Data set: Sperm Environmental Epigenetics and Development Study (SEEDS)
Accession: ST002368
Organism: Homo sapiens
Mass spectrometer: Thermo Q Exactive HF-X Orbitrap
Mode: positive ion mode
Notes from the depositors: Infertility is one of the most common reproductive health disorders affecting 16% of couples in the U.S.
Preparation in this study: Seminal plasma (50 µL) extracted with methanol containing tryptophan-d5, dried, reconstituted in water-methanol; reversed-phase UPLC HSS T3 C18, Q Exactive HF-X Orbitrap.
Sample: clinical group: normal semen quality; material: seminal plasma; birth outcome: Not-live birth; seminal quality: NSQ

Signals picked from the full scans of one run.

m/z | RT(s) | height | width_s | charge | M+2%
219.1379 | 573 | 3.7e6 | 5 | - | -
109.0649 | 573 | 3.7e6 | 5 | - | -
107.0856 | 573 | 3.7e6 | 5 | - | -
183.1169 | 573 | 3.7e6 | 5 | - | -
94.0414 | 573 | 3.6e6 | 5 | - | -
141.0699 | 573 | 3.6e6 | 5 | - | -
189.1274 | 573 | 3.5e6 | 5 | - | -
159.0805 | 573 | 3.5e6 | 5 | - | -
93.0699 | 573 | 3.4e6 | 5 | - | -
207.1380 | 573 | 3.3e6 | 4 | - | -
305.2109 | 573 | 3.3e6 | 9 | - | -
121.0649 | 573 | 3.3e6 | 5 | - | -
147.1169 | 573 | 3.2e6 | 5 | - | -
131.0493 | 573 | 3.0e6 | 5 | - | -
395.1809 | 573 | 2.8e6 | 5 | - | -
257.1535 | 573 | 2.7e6 | 4 | - | -
123.0805 | 573 | 2.5e6 | 5 | - | -
173.1326 | 573 | 2.5e6 | 4 | - | -
197.1326 | 573 | 2.5e6 | 4 | - | -
221.1170 | 573 | 2.4e6 | 11 | - | -
427.1423 | 573 | 2.2e6 | 4 | - | -
179.1066 | 573 | 2.0e6 | 4 | - | -
235.1328 | 573 | 1.9e6 | 5 | - | -
422.1387 | 573 | 1.8e6 | 4 | - | -
247.1692 | 573 | 1.6e6 | 5 | - | -
251.1273 | 573 | 1.6e6 | 8 | - | -
135.1169 | 573 | 1.6e6 | 7 | - | -
153.0700 | 573 | 1.6e6 | 5 | - | -
95.0492 | 573 | 1.6e6 | 5 | - | -
245.1174 | 573 | 1.3e6 | 7 | - | -
97.0649 | 573 | 1.2e6 | 9 | - | -
111.0805 | 573 | 1.2e6 | 7 | - | -
151.0753 | 573 | 1.0e6 | 5 | - | -
295.1692 | 573 | 1.0e6 | 38 | - | -
285.1848 | 573 | 8.6e5 | 16 | - | -
153.0909 | 573 | 7.4e5 | 9 | - | -
369.2272 | 573 | 7.3e5 | 8 | - | -
239.1265 | 573 | 6.1e5 | 11 | - | -
387.1777 | 574 | 9.9e5 | 21 | - | -
132.9583 | 575 | 1.3e7 | 8 | - | -
291.1953 | 575 | 2.4e6 | 8 | - | -
427.1613 | 575 | 2.4e6 | 12 | - | -
259.1692 | 575 | 1.3e6 | 9 | - | -
166.9849 | 576 | 2.3e7 | 9 | - | -
196.0029 | 576 | 2.1e7 | 9 | - | -
173.0289 | 576 | 2.0e7 | 9 | - | -
409.1897 | 576 | 1.5e7 | 5 | 1 | -
289.2161 | 576 | 5.9e6 | 4 | - | -
275.2005 | 576 | 5.0e6 | 4 | - | -
271.2055 | 576 | 3.3e6 | 4 | - | -
406.1433 | 576 | 2.9e6 | 4 | - | -
371.1828 | 578 | 1.5e7 | 6 | 1 | -
349.2008 | 578 | 8.9e6 | 24 | - | -
165.0887 | 578 | 1.2e6 | 9 | - | -
134.9965 | 579 | 7.9e6 | 13 | - | -
196.0029 | 581 | 2.2e7 | 12 | - | -
173.0289 | 581 | 2.1e7 | 12 | - | -
132.9583 | 581 | 1.5e7 | 13 | 1 | -
407.2040 | 581 | 3.3e6 | 7 | - | -
367.2112 | 581 | 1.7e6 | 18 | - | -
155.1067 | 582 | 1.6e6 | 8 | - | -
207.0992 | 582 | 1.3e6 | 6 | - | -
241.9539 | 582 | 7.2e5 | 20 | - | -
421.2220 | 584 | 1.8e6 | 9 | - | -
498.2852 | 584 | 1.7e6 | 9 | 1 | -
461.2146 | 584 | 1.4e6 | 9 | - | -
863.6317 | 584 | 6.5e5 | 13 | - | -
380.2794 | 585 | 8.5e6 | 4 | - | -
864.0323 | 585 | 1.1e6 | 13 | - | -
863.8322 | 585 | 8.4e5 | 15 | - | -
167.1065 | 585 | 6.7e5 | 10 | - | -
273.1847 | 587 | 2.1e7 | 6 | - | -
409.1896 | 587 | 1.8e7 | 6 | 1 | -
333.2058 | 587 | 1.8e7 | 7 | 1 | -
315.1953 | 587 | 1.5e7 | 7 | 1 | -
281.1898 | 587 | 1.4e7 | 6 | - | -
255.1742 | 587 | 7.4e6 | 6 | - | -
415.2067 | 587 | 7.1e6 | 6 | - | -
297.1848 | 587 | 7.1e6 | 7 | 1 | -
488.2984 | 587 | 5.6e6 | 4 | - | -
263.2004 | 587 | 5.6e6 | 6 | - | -
425.1620 | 587 | 5.4e6 | 6 | - | -
91.0543 | 587 | 4.0e6 | 6 | - | -
291.1953 | 587 | 4.0e6 | 7 | - | -
219.1379 | 587 | 3.9e6 | 6 | - | -
407.1516 | 587 | 3.8e6 | 9 | - | -
205.1223 | 587 | 3.6e6 | 9 | - | -
261.1848 | 587 | 3.5e6 | 6 | - | -
131.0856 | 587 | 3.5e6 | 6 | - | -
259.1691 | 587 | 3.3e6 | 6 | - | -
81.0699 | 587 | 3.3e6 | 6 | - | -
171.1168 | 587 | 3.2e6 | 6 | - | -
145.1013 | 587 | 3.2e6 | 6 | - | -
129.0700 | 587 | 3.1e6 | 6 | - | -
187.1118 | 587 | 3.0e6 | 6 | - | -
217.1223 | 587 | 3.0e6 | 6 | - | -
105.0699 | 587 | 2.8e6 | 6 | - | -
157.1013 | 587 | 2.8e6 | 7 | - | -
117.0699 | 587 | 2.8e6 | 6 | - | -
95.0856 | 587 | 2.7e6 | 6 | - | -
203.1066 | 587 | 2.5e6 | 7 | - | -
143.0857 | 587 | 2.3e6 | 6 | - | -
169.1012 | 587 | 2.2e6 | 9 | - | -
128.0621 | 587 | 2.1e6 | 6 | - | -
199.1117 | 587 | 2.1e6 | 9 | - | -
201.1274 | 587 | 2.1e6 | 7 | - | -
155.0856 | 587 | 2.0e6 | 9 | - | -
185.1325 | 587 | 2.0e6 | 7 | - | -
257.1535 | 587 | 1.8e6 | 6 | - | -
159.1169 | 587 | 1.8e6 | 6 | - | -
271.1691 | 587 | 1.6e6 | 9 | - | -
231.1380 | 587 | 1.6e6 | 6 | - | -
119.0856 | 587 | 1.6e6 | 6 | - | -
147.1169 | 587 | 1.5e6 | 6 | - | -
133.1013 | 587 | 1.4e6 | 9 | - | -
161.0961 | 587 | 1.4e6 | 7 | - | -
289.1796 | 587 | 1.3e6 | 7 | - | -
375.2141 | 587 | 1.3e6 | 6 | - | -
243.1743 | 587 | 1.3e6 | 6 | - | -
94.0414 | 587 | 1.2e6 | 6 | - | -
245.1900 | 587 | 1.2e6 | 4 | - | -
193.1220 | 587 | 1.0e6 | 6 | - | -
443.2374 | 587 | 1.0e6 | 9 | - | -
269.1898 | 587 | 8.8e5 | 9 | - | -
221.1170 | 587 | 8.0e5 | 4 | - | -
189.0911 | 587 | 7.3e5 | 9 | - | -
347.2216 | 587 | 6.1e5 | 22 | - | -
166.9849 | 588 | 2.2e7 | 6 | - | -
407.1741 | 588 | 5.5e6 | 12 | 1 | -
209.1148 | 588 | 2.5e6 | 6 | - | -
486.2827 | 588 | 2.5e6 | 4 | - | -
423.1466 | 588 | 1.6e6 | 10 | - | -
279.1742 | 588 | 1.2e6 | 7 | - | -
404.1283 | 588 | 1.1e6 | 7 | - | -
425.1468 | 588 | 1.1e6 | 10 | - | -
413.1909 | 588 | 9.1e5 | 13 | - | -
864.2335 | 588 | 8.1e5 | 20 | - | -
97.8005 | 588 | 6.0e5 | 10 | - | -
371.1828 | 589 | 3.1e6 | 7 | - | -
223.0940 | 589 | 1.0e6 | 7 | - | -
864.6346 | 589 | 8.1e5 | 12 | - | -
864.4339 | 589 | 7.3e5 | 14 | - | -
152.0071 | 591 | 6.6e5 | 74 | - | -
241.1408 | 591 | 6.6e5 | 10 | - | -
380.2793 | 592 | 1.3e6 | 6 | - | -
197.1149 | 592 | 1.3e6 | 5 | - | -
157.1224 | 592 | 6.2e5 | 16 | - | -
373.1983 | 596 | 1.7e7 | 9 | 1 | -
486.2826 | 596 | 5.2e6 | 4 | - | -
281.1898 | 597 | 2.2e7 | 4 | - | -
779.4257 | 597 | 1.6e7 | 4 | - | -
91.0543 | 597 | 1.5e7 | 5 | - | -
425.1620 | 597 | 1.4e7 | 6 | 1 | 50
265.2160 | 597 | 1.2e7 | 4 | 1 | -
257.1898 | 597 | 1.0e7 | 4 | - | -
145.1012 | 597 | 1.0e7 | 5 | - | -
201.1273 | 597 | 1.0e7 | 4 | - | -
276.2037 | 597 | 9.5e6 | 4 | - | -
219.1379 | 597 | 9.5e6 | 4 | - | -
245.1899 | 597 | 9.4e6 | 4 | - | -
131.0856 | 597 | 9.3e6 | 5 | - | -
175.1118 | 597 | 9.1e6 | 4 | - | -
406.1436 | 597 | 9.0e6 | 6 | - | -
159.1169 | 597 | 8.8e6 | 6 | - | -
259.1691 | 597 | 8.6e6 | 5 | 1 | -
98.3043 | 597 | 8.3e6 | 4 | - | -
147.1169 | 597 | 8.1e6 | 5 | - | -
257.1534 | 597 | 7.1e6 | 4 | - | -
121.1012 | 597 | 6.9e6 | 5 | - | -
217.1223 | 597 | 6.6e6 | 4 | - | -
119.0856 | 597 | 6.5e6 | 4 | - | -
275.1640 | 597 | 6.4e6 | 4 | - | -
171.1168 | 597 | 6.2e6 | 4 | - | -
95.0855 | 597 | 6.1e6 | 6 | - | -
117.0699 | 597 | 6.0e6 | 5 | - | -
233.1535 | 597 | 6.0e6 | 4 | - | -
205.1223 | 597 | 5.9e6 | 4 | - | -
407.1521 | 597 | 5.8e6 | 8 | 1 | -
409.1981 | 597 | 5.5e6 | 4 | - | -
221.1535 | 597 | 5.5e6 | 5 | - | -
98.3054 | 597 | 5.5e6 | 4 | - | -
163.1117 | 597 | 5.5e6 | 7 | - | -
157.1013 | 597 | 5.3e6 | 4 | - | -
128.0621 | 597 | 5.1e6 | 4 | - | -
255.1742 | 597 | 5.0e6 | 4 | - | -
367.2477 | 597 | 4.9e6 | 4 | - | -
235.1329 | 597 | 4.9e6 | 4 | - | -
191.1066 | 597 | 4.7e6 | 7 | - | -
107.0856 | 597 | 4.4e6 | 6 | - | -
107.0492 | 597 | 4.4e6 | 6 | - | -
109.0649 | 597 | 4.3e6 | 5 | - | -
207.1379 | 597 | 4.2e6 | 5 | - | -
185.1325 | 597 | 4.0e6 | 6 | - | -
183.1169 | 597 | 3.9e6 | 5 | - | -
247.1692 | 597 | 3.8e6 | 5 | - | -
133.1012 | 597 | 3.8e6 | 8 | - | -
239.1793 | 597 | 3.7e6 | 4 | - | -
293.2108 | 597 | 3.6e6 | 6 | - | -
287.2004 | 597 | 3.5e6 | 4 | - | -
247.2055 | 597 | 3.5e6 | 4 | - | -
424.1542 | 597 | 3.3e6 | 8 | - | -
227.1793 | 597 | 3.3e6 | 7 | - | -
141.0699 | 597 | 3.2e6 | 4 | - | -
203.1430 | 597 | 3.2e6 | 5 | - | -
81.0699 | 597 | 2.8e6 | 8 | - | -
169.1012 | 597 | 2.8e6 | 4 | - | -
397.1964 | 597 | 2.8e6 | 7 | - | -
147.0805 | 597 | 2.7e6 | 5 | - | -
177.1274 | 597 | 2.7e6 | 4 | - | -
135.1169 | 597 | 2.6e6 | 6 | - | -
215.1430 | 597 | 2.6e6 | 4 | - | -
429.1577 | 597 | 2.6e6 | 7 | - | -
173.0960 | 597 | 2.5e6 | 9 | - | -
197.1325 | 597 | 2.4e6 | 4 | - | -
424.1643 | 597 | 2.3e6 | 7 | - | -
149.0962 | 597 | 2.2e6 | 5 | - | -
245.1535 | 597 | 2.1e6 | 5 | - | -
165.1274 | 597 | 1.9e6 | 5 | - | -
161.1325 | 597 | 1.8e6 | 8 | - | -
305.2110 | 597 | 1.7e6 | 4 | - | -
135.0805 | 597 | 1.7e6 | 5 | - | -
241.1585 | 597 | 1.7e6 | 4 | - | -
231.1379 | 597 | 1.7e6 | 8 | - | -
429.1760 | 597 | 1.7e6 | 11 | - | -
235.1691 | 597 | 1.3e6 | 5 | - | -
153.0910 | 597 | 1.3e6 | 5 | - | -
181.1223 | 597 | 1.3e6 | 8 | - | -
253.1424 | 597 | 1.2e6 | 12 | - | -
111.0805 | 597 | 1.2e6 | 8 | - | -
137.0962 | 597 | 1.1e6 | 6 | - | -
217.1587 | 597 | 1.1e6 | 5 | - | -
125.0962 | 597 | 1.0e6 | 8 | - | -
151.1119 | 597 | 6.7e5 | 12 | - | -
105.0699 | 598 | 1.1e7 | 5 | - | -
129.0699 | 598 | 7.0e6 | 5 | - | -
143.0856 | 598 | 6.5e6 | 5 | - | -
189.1274 | 598 | 5.2e6 | 5 | - | -
94.0414 | 598 | 5.2e6 | 5 | - | -
415.2065 | 598 | 5.1e6 | 6 | - | -
187.1117 | 598 | 4.3e6 | 4 | - | -
115.0543 | 598 | 4.1e6 | 5 | - | -
93.0699 | 598 | 4.0e6 | 5 | - | -
173.1325 | 598 | 4.0e6 | 5 | - | -
121.0649 | 598 | 3.6e6 | 5 | - | -
155.0856 | 598 | 3.1e6 | 5 | - | -
161.0961 | 598 | 3.1e6 | 5 | - | -
199.1117 | 598 | 2.9e6 | 4 | - | -
145.0648 | 598 | 2.8e6 | 4 | - | -
85.0648 | 598 | 2.7e6 | 5 | - | -
193.1222 | 598 | 2.7e6 | 8 | - | -
187.1482 | 598 | 2.4e6 | 5 | - | -
95.0492 | 598 | 1.8e6 | 5 | - | -
199.1481 | 598 | 1.7e6 | 5 | - | -
123.0805 | 598 | 1.7e6 | 14 | - | -
203.1066 | 598 | 1.6e6 | 4 | - | -
195.1380 | 598 | 1.6e6 | 9 | - | -
191.1431 | 598 | 1.4e6 | 5 | - | -
209.1535 | 598 | 1.4e6 | 5 | - | -
205.1587 | 598 | 8.7e5 | 6 | - | -
237.1481 | 598 | 8.2e5 | 11 | - | -
254.1725 | 599 | 4.1e6 | 5 | - | -
200.1645 | 599 | 4.1e6 | 6 | - | -
222.1464 | 599 | 2.3e6 | 6 | - | -
385.2193 | 599 | 1.2e6 | 4 | - | -
151.0754 | 599 | 6.7e5 | 7 | - | -
466.3163 | 600 | 1.0e7 | 9 | - | -
261.1848 | 600 | 6.0e6 | 5 | - | -
802.6705 | 600 | 5.7e6 | 4 | 2 | -
802.9211 | 600 | 5.3e6 | 4 | - | -
417.2223 | 600 | 3.8e6 | 4 | - | -
802.4197 | 600 | 3.3e6 | 4 | - | -
409.2194 | 600 | 1.4e6 | 8 | - | -
115.0755 | 600 | 8.6e5 | 10 | - | -
116.9840 | 601 | 1.3e6 | 35 | - | -
421.2221 | 601 | 8.4e5 | 6 | - | -
173.0289 | 603 | 2.0e7 | 38 | - | -
195.0993 | 603 | 5.3e6 | 8 | - | -
203.0526 | 603 | 2.0e6 | 5 | - | -
498.2852 | 604 | 1.2e7 | 6 | - | -
134.9965 | 604 | 8.2e6 | 27 | - | -
247.1692 | 604 | 6.1e6 | 5 | - | -
415.2090 | 606 | 4.5e6 | 6 | - | -
347.1853 | 608 | 2.2e7 | 5 | - | -
365.1959 | 608 | 5.0e6 | 5 | - | -
327.1414 | 608 | 7.5e5 | 6 | - | -
334.1225 | 608 | 6.1e5 | 9 | - | -
463.2304 | 609 | 1.6e6 | 6 | - | -
423.2377 | 609 | 1.5e6 | 8 | - | -
237.1097 | 609 | 1.5e6 | 7 | - | -
197.1150 | 609 | 1.1e6 | 9 | - | -
120.9947 | 609 | 7.9e5 | 503 | - | -
317.2110 | 612 | 1.6e7 | 9 | 1 | -
335.2215 | 612 | 1.6e7 | 6 | 1 | -
132.9583 | 612 | 1.4e7 | 10 | - | -
299.2005 | 612 | 1.3e7 | 7 | 1 | -
409.1897 | 612 | 6.4e6 | 6 | 1 | -
313.1796 | 612 | 5.9e6 | 8 | 1 | -
263.2005 | 612 | 4.4e6 | 6 | - | -
500.3009 | 612 | 3.2e6 | 6 | 1 | -
273.1848 | 612 | 2.9e6 | 10 | 1 | -
425.1621 | 612 | 2.1e6 | 6 | - | -
289.2160 | 612 | 1.9e6 | 7 | - | -
121.1013 | 612 | 1.8e6 | 8 | - | -
427.1624 | 612 | 1.4e6 | 6 | - | -
213.1097 | 612 | 1.3e6 | 12 | - | -
271.2055 | 612 | 1.2e6 | 4 | - | -
406.1438 | 612 | 1.2e6 | 9 | - | -
245.1900 | 612 | 1.0e6 | 4 | - | -
281.1899 | 612 | 9.8e5 | 9 | - | -
295.1692 | 612 | 8.9e5 | 7 | - | -
407.1522 | 612 | 7.5e5 | 7 | - | -
118.9791 | 613 | 2.1e7 | 42 | - | -
151.0053 | 613 | 1.8e7 | 23 | - | -
331.1902 | 613 | 1.2e7 | 8 | 1 | -
207.1356 | 613 | 4.9e6 | 6 | - | -
387.1478 | 613 | 1.3e6 | 8 | - | -
185.1537 | 613 | 8.1e5 | 4 | - | -
185.9741 | 613 | 6.2e5 | 20 | - | -
375.2141 | 618 | 6.1e6 | 6 | - | -
498.2852 | 618 | 3.8e6 | 6 | 1 | -
225.1097 | 618 | 2.7e6 | 8 | - | -
80.9479 | 618 | 6.6e5 | 21 | - | -
395.2403 | 621 | 1.1e7 | 6 | 1 | -
355.2477 | 621 | 6.0e6 | 9 | - | -
432.2745 | 621 | 3.8e6 | 7 | 1 | -
384.1837 | 621 | 1.9e6 | 7 | - | -
261.1848 | 621 | 1.4e6 | 7 | - | -
179.1043 | 621 | 1.2e6 | 12 | - | -
464.2644 | 621 | 1.2e6 | 7 | - | -
247.1692 | 621 | 1.2e6 | 8 | - | -
365.2321 | 622 | 2.2e7 | 6 | - | -
347.2215 | 622 | 6.9e6 | 6 | - | -
421.1896 | 622 | 4.9e6 | 6 | - | -
390.1966 | 622 | 1.2e6 | 7 | - | -
157.1224 | 622 | 7.3e5 | 19 | - | -
723.4083 | 624 | 2.2e7 | 5 | 1 | -
279.1742 | 624 | 1.7e7 | 5 | 1 | -
213.1273 | 624 | 1.3e7 | 5 | - | -
395.1804 | 624 | 1.1e7 | 5 | 1 | -
405.1358 | 624 | 1.1e7 | 5 | 1 | 61
231.1379 | 624 | 8.8e6 | 5 | - | -
349.2007 | 624 | 8.5e6 | 4 | 1 | -
255.1378 | 624 | 8.5e6 | 5 | - | -
93.2979 | 624 | 7.7e6 | 5 | - | -
418.1435 | 624 | 7.2e6 | 5 | 1 | -
83.2999 | 624 | 6.9e6 | 5 | - | -
387.1253 | 624 | 6.2e6 | 5 | 1 | -
389.1718 | 624 | 5.4e6 | 5 | - | -
91.0543 | 624 | 5.4e6 | 5 | - | -
93.2988 | 624 | 5.1e6 | 5 | - | -
201.1274 | 624 | 4.9e6 | 5 | - | -
217.1223 | 624 | 4.8e6 | 5 | - | -
78.7973 | 624 | 4.7e6 | 5 | - | -
185.0961 | 624 | 4.7e6 | 5 | - | -
83.3007 | 624 | 4.7e6 | 5 | - | -
171.0805 | 624 | 4.6e6 | 5 | - | -
269.1898 | 624 | 4.5e6 | 5 | - | -
129.0700 | 624 | 4.5e6 | 5 | - | -
203.1065 | 624 | 4.0e6 | 5 | - | -
128.0621 | 624 | 4.0e6 | 5 | - | -
173.0961 | 624 | 3.7e6 | 5 | - | -
386.1172 | 624 | 3.5e6 | 5 | - | -
199.1118 | 624 | 3.4e6 | 5 | - | -
195.1169 | 624 | 3.3e6 | 5 | - | -
131.0856 | 624 | 3.1e6 | 5 | - | -
155.0856 | 624 | 2.9e6 | 5 | - | -
145.0648 | 624 | 2.9e6 | 5 | - | -
105.0699 | 624 | 2.9e6 | 5 | - | -
219.1379 | 624 | 2.8e6 | 5 | - | -
143.0856 | 624 | 2.8e6 | 5 | - | -
287.2004 | 624 | 2.7e6 | 5 | - | -
187.1118 | 624 | 2.6e6 | 5 | - | -
215.1066 | 624 | 2.6e6 | 5 | - | -
159.0805 | 624 | 2.6e6 | 5 | - | -
145.1013 | 624 | 2.5e6 | 5 | - | -
237.1273 | 624 | 2.5e6 | 5 | - | -
404.1387 | 624 | 2.4e6 | 5 | - | -
436.1542 | 624 | 2.3e6 | 5 | - | -
171.1168 | 624 | 2.3e6 | 5 | - | -
169.1012 | 624 | 2.3e6 | 5 | - | -
191.1065 | 624 | 2.3e6 | 5 | - | -
117.0699 | 624 | 2.2e6 | 5 | - | -
107.0492 | 624 | 2.2e6 | 5 | - | -
123.0805 | 624 | 2.2e6 | 5 | - | -
115.0543 | 624 | 2.2e6 | 5 | - | -
185.1325 | 624 | 2.2e6 | 5 | - | -
133.0649 | 624 | 2.1e6 | 5 | - | -
409.1317 | 624 | 2.1e6 | 5 | - | -
435.1689 | 624 | 2.0e6 | 5 | - | -
159.1169 | 624 | 2.0e6 | 4 | - | -
147.0805 | 624 | 1.9e6 | 5 | - | -
439.1624 | 624 | 1.8e6 | 5 | - | -
189.1274 | 624 | 1.8e6 | 5 | - | -
157.1013 | 624 | 1.7e6 | 5 | - | -
446.1389 | 624 | 1.7e6 | 5 | - | -
161.0961 | 624 | 1.6e6 | 5 | - | -
183.1169 | 624 | 1.6e6 | 5 | - | -
357.2246 | 624 | 1.6e6 | 5 | - | -
404.1280 | 624 | 1.6e6 | 7 | - | -
153.0701 | 624 | 1.6e6 | 9 | - | -
